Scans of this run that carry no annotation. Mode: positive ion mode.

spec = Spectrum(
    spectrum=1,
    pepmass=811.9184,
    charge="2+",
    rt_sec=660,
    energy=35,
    peaks=[(666.126, 50), (667.058, 93), (680.174, 147), (680.855, 296), (681.607, 68), (722.964, 62), (723.653, 74), (728.517, 50), (737.231, 999), (737.984, 149), (788.869, 181), (789.554, 68), (794.260, 103), (1066.558, 49), (1067.549, 41), (1164.694, 50), (1165.572, 86), (1166.546, 131), (1223.537, 56)]
)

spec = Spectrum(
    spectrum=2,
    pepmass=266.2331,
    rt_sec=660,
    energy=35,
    peaks=[(166.126, 62), (167.134, 132), (195.135, 102), (200.161, 73), (202.058, 607), (202.958, 58), (225.027, 55), (238.072, 999), (239.090, 92), (249.041, 52)]
)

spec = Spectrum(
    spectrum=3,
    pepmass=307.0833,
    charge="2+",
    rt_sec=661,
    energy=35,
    peaks=[(130.043, 994), (242.706, 314), (269.681, 406), (275.559, 495), (276.172, 56), (289.331, 52), (298.553, 997), (299.193, 57), (355.100, 999), (356.156, 84), (381.030, 90), (409.065, 151), (484.103, 627), (485.145, 94), (538.130, 169)]
)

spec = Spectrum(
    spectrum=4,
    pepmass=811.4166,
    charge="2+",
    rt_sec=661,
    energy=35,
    peaks=[(666.192, 109), (666.881, 56), (680.329, 589), (681.384, 40), (722.687, 120), (723.430, 64), (728.305, 102), (736.761, 999), (737.467, 265), (788.382, 175), (789.122, 56), (793.276, 51), (793.881, 90), (1065.440, 40), (1066.493, 50), (1164.544, 80), (1165.515, 177), (1166.598, 53), (1221.640, 42), (1222.592, 79)]
)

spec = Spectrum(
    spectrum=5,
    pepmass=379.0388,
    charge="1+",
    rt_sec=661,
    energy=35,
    peaks=[(309.969, 312), (310.969, 999)]
)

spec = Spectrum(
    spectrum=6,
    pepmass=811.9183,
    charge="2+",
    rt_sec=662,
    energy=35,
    peaks=[(666.105, 88), (666.971, 135), (679.945, 156), (680.738, 673), (681.458, 141), (723.168, 214), (723.936, 45), (728.067, 43), (728.979, 45), (736.685, 425), (737.318, 999), (737.969, 245), (788.933, 307), (794.102, 168), (802.609, 75), (996.571, 41), (1066.333, 83), (1067.389, 68), (1164.686, 50), (1165.565, 120), (1166.468, 183), (1222.604, 77), (1223.529, 67)]
)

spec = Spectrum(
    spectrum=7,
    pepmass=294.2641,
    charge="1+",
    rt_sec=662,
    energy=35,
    peaks=[(249.024, 999)]
)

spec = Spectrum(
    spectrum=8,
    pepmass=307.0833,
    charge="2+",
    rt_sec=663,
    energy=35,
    peaks=[(130.147, 999), (242.819, 357), (269.756, 453), (275.589, 428), (276.219, 95), (298.633, 952), (355.086, 988), (356.047, 133), (381.128, 81), (409.058, 116), (484.107, 641), (485.188, 100), (538.196, 137)]
)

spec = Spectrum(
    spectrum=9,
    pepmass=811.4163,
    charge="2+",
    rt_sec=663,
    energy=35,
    peaks=[(666.447, 89), (680.303, 453), (681.075, 98), (722.764, 102), (728.270, 44), (736.985, 999), (737.981, 59), (788.272, 115), (788.898, 66), (793.317, 45), (793.958, 65), (1066.401, 70), (1164.466, 76), (1165.448, 146), (1166.531, 50), (1222.499, 63)]
)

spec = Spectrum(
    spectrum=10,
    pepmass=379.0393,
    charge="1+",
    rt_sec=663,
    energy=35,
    peaks=[(309.997, 306), (310.969, 999)]
)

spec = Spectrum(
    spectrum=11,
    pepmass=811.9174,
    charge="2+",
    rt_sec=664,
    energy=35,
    peaks=[(666.023, 71), (666.924, 117), (680.134, 224), (680.943, 432), (722.889, 75), (723.514, 96), (728.877, 51), (736.614, 350), (737.456, 999), (788.846, 239), (789.529, 46), (794.135, 117), (802.516, 56), (1066.504, 50), (1067.507, 70), (1164.500, 55), (1165.484, 125), (1166.490, 168), (1223.549, 62)]
)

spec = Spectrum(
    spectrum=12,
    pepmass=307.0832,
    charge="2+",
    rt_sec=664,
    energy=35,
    peaks=[(130.063, 891), (242.721, 362), (269.682, 323), (275.528, 471), (298.567, 819), (299.229, 93), (355.108, 999), (356.241, 54), (381.091, 86), (409.197, 130), (484.108, 579), (485.131, 83), (538.162, 134)]
)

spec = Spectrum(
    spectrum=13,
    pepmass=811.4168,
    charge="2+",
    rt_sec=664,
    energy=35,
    peaks=[(666.472, 90), (679.914, 119), (680.551, 320), (722.718, 95), (728.064, 56), (736.910, 999), (737.918, 46), (788.679, 194), (793.580, 86), (1066.523, 59), (1164.567, 76), (1165.563, 160), (1166.549, 50), (1222.513, 70)]
)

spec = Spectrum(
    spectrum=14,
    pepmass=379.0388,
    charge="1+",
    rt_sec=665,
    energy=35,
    peaks=[(309.966, 336), (310.962, 999)]
)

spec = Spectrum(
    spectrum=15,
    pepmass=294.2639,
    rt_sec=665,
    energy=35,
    peaks=[(249.039, 999), (276.165, 164)]
)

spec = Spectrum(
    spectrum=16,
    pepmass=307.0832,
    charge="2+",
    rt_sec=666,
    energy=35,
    peaks=[(130.132, 999), (231.046, 42), (242.600, 267), (243.235, 58), (269.600, 385), (275.709, 506), (298.568, 938), (299.247, 87), (355.063, 990), (356.126, 77), (381.157, 72), (409.153, 94), (484.093, 630), (485.158, 67), (538.235, 154)]
)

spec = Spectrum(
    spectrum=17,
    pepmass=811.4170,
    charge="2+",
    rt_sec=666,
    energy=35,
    peaks=[(666.214, 103), (680.170, 374), (680.963, 102), (722.995, 127), (727.967, 54), (736.922, 999), (737.972, 44), (788.515, 165), (793.678, 78), (1066.488, 60), (1164.489, 57), (1165.500, 141), (1166.631, 51), (1222.588, 52)]
)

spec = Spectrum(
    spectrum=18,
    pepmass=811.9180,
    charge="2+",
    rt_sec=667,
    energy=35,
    peaks=[(666.693, 157), (680.170, 237), (680.948, 445), (722.660, 53), (723.510, 155), (728.162, 44), (736.601, 302), (737.505, 999), (788.928, 271), (794.115, 89), (802.612, 59), (1066.473, 56), (1067.519, 63), (1164.490, 57), (1165.520, 132), (1166.544, 155), (1223.603, 72)]
)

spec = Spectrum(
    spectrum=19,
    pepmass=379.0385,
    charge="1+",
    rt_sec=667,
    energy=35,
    peaks=[(309.980, 312), (310.957, 999)]
)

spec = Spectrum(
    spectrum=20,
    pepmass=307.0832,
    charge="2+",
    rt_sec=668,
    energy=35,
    peaks=[(130.127, 990), (242.786, 387), (269.742, 349), (275.584, 480), (276.196, 75), (298.523, 999), (299.141, 151), (355.094, 948), (356.156, 96), (381.061, 78), (409.191, 144), (484.064, 579), (485.053, 83), (538.217, 190)]
)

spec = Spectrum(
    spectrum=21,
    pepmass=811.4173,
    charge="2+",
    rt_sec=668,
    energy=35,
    peaks=[(666.244, 206), (671.736, 44), (680.388, 604), (681.400, 55), (723.019, 175), (728.010, 51), (736.585, 417), (737.216, 999), (788.527, 270), (793.618, 99), (995.379, 44), (1065.404, 44), (1066.474, 127), (1164.477, 93), (1165.496, 245), (1166.547, 53), (1222.557, 97)]
)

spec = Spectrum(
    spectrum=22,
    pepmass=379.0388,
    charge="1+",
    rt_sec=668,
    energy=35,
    peaks=[(309.930, 324), (310.927, 999)]
)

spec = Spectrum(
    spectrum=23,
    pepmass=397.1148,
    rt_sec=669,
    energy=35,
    peaks=[(174.061, 63), (235.028, 101), (236.161, 223), (242.119, 64), (266.314, 53), (267.129, 92), (289.110, 208), (307.026, 820), (336.901, 193), (355.399, 41), (361.075, 40), (364.997, 999), (370.216, 41), (373.162, 43), (379.041, 815), (380.333, 97)]
)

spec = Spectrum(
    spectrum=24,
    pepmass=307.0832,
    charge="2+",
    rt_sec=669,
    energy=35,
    peaks=[(130.058, 914), (242.574, 238), (269.578, 352), (270.216, 49), (275.589, 421), (298.624, 903), (354.999, 999), (356.166, 62), (380.964, 84), (409.080, 143), (466.178, 43), (484.089, 592), (485.145, 84), (538.178, 178)]
)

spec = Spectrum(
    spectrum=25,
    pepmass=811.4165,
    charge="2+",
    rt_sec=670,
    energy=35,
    peaks=[(666.204, 101), (666.929, 45), (680.286, 484), (681.033, 112), (722.803, 104), (723.460, 47), (728.024, 76), (736.724, 999), (737.524, 379), (788.495, 238), (794.028, 75), (802.036, 51), (1066.482, 79), (1164.518, 67), (1165.560, 162), (1166.547, 48), (1222.507, 75)]
)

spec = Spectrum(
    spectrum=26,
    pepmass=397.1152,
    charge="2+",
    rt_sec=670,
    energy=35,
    peaks=[(147.907, 45), (174.226, 116), (198.265, 86), (212.181, 52), (236.196, 206), (251.369, 42), (306.941, 322), (312.938, 119), (337.148, 103), (348.971, 113), (355.264, 167), (356.348, 51), (365.221, 553), (373.282, 40), (378.931, 999), (380.113, 122)]
)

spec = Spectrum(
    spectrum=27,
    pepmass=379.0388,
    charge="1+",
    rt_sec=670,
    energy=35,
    peaks=[(310.025, 352), (310.981, 999)]
)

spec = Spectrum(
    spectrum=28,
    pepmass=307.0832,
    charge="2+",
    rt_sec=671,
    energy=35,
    peaks=[(130.085, 951), (242.642, 249), (243.251, 76), (269.655, 400), (275.589, 515), (298.551, 867), (299.252, 149), (355.094, 999), (356.177, 90), (381.047, 80), (409.113, 150), (484.074, 541), (485.111, 73), (538.102, 133)]
)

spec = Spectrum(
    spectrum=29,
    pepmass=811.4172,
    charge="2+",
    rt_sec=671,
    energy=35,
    peaks=[(666.225, 152), (667.012, 50), (680.252, 526), (680.971, 159), (722.754, 110), (736.762, 999), (737.495, 361), (788.371, 201), (789.032, 43), (793.237, 57), (794.034, 101), (995.539, 40), (1065.385, 50), (1066.480, 59), (1164.610, 99), (1165.604, 173), (1166.474, 60), (1221.512, 41), (1222.568, 73)]
)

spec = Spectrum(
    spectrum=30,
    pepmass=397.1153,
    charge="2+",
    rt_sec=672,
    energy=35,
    peaks=[(174.136, 46), (224.098, 131), (235.143, 58), (236.223, 196), (244.902, 53), (266.206, 41), (276.734, 65), (284.893, 47), (288.989, 184), (306.482, 66), (307.145, 509), (336.991, 210), (351.047, 68), (365.145, 548), (366.920, 57), (373.350, 45), (377.355, 48), (378.997, 999), (380.567, 79)]
)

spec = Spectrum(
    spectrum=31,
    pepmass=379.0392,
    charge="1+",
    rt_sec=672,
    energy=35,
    peaks=[(309.911, 316), (310.952, 999)]
)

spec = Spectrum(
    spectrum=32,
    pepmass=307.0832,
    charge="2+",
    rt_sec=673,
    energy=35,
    peaks=[(130.055, 904), (242.803, 325), (269.725, 351), (275.712, 561), (298.562, 793), (299.226, 93), (355.094, 999), (356.177, 60), (381.077, 81), (409.230, 109), (484.096, 654), (485.189, 78), (538.101, 115)]
)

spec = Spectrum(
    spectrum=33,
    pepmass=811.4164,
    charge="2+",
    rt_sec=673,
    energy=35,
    peaks=[(666.180, 110), (667.022, 43), (679.790, 58), (680.503, 413), (722.888, 92), (727.997, 48), (736.931, 999), (737.881, 51), (788.304, 140), (789.011, 67), (793.685, 58), (1065.544, 43), (1066.527, 58), (1164.642, 62), (1165.558, 140), (1166.573, 41), (1222.539, 68)]
)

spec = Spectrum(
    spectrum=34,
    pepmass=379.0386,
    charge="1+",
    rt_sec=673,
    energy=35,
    peaks=[(309.971, 306), (310.977, 999)]
)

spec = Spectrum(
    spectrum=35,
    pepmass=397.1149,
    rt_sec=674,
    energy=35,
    peaks=[(174.185, 90), (198.242, 54), (201.051, 50), (224.193, 99), (236.187, 62), (279.350, 42), (289.018, 163), (307.163, 402), (337.141, 353), (351.188, 47), (355.367, 102), (356.357, 82), (365.209, 438), (379.056, 999), (381.968, 58)]
)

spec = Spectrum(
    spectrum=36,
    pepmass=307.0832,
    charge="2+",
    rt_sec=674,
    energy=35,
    peaks=[(130.115, 845), (242.695, 320), (269.621, 355), (275.687, 446), (298.513, 886), (299.118, 183), (355.069, 999), (356.148, 84), (381.055, 73), (409.148, 141), (484.012, 625), (485.144, 47), (538.149, 106)]
)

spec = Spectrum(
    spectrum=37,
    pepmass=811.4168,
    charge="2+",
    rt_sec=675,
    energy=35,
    peaks=[(666.477, 162), (680.388, 674), (722.753, 102), (723.496, 41), (728.032, 59), (736.778, 999), (737.470, 333), (788.509, 220), (793.669, 132), (1065.296, 55), (1066.477, 83), (1164.567, 80), (1165.488, 167), (1166.487, 70), (1222.583, 87)]
)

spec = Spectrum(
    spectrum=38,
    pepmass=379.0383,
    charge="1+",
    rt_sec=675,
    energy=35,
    peaks=[(310.055, 382), (311.044, 999)]
)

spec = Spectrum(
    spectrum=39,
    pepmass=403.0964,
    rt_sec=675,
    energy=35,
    peaks=[(175.216, 378), (187.125, 258), (217.203, 320), (219.989, 155), (252.208, 111), (289.907, 391), (291.039, 205), (296.151, 85), (303.249, 332), (310.023, 143), (316.301, 138), (328.351, 422), (332.396, 129), (334.240, 231), (335.176, 120), (357.179, 400), (358.066, 164), (359.209, 293), (367.866, 205), (383.861, 112), (385.323, 999), (386.027, 179)]
)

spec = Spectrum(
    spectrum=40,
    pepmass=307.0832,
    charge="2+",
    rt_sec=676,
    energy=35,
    peaks=[(130.028, 943), (242.714, 270), (260.864, 40), (269.597, 348), (275.706, 531), (298.582, 793), (299.216, 124), (355.105, 999), (356.133, 54), (381.069, 82), (409.174, 128), (484.113, 545), (485.163, 66), (538.189, 140)]
)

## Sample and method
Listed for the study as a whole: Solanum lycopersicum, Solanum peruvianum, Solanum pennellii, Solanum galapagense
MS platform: LTQ-FT (Thermo Fisher Scientific)
This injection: organism: Solanum galapagense; tissue: fruit; cultivar: LA1408
Data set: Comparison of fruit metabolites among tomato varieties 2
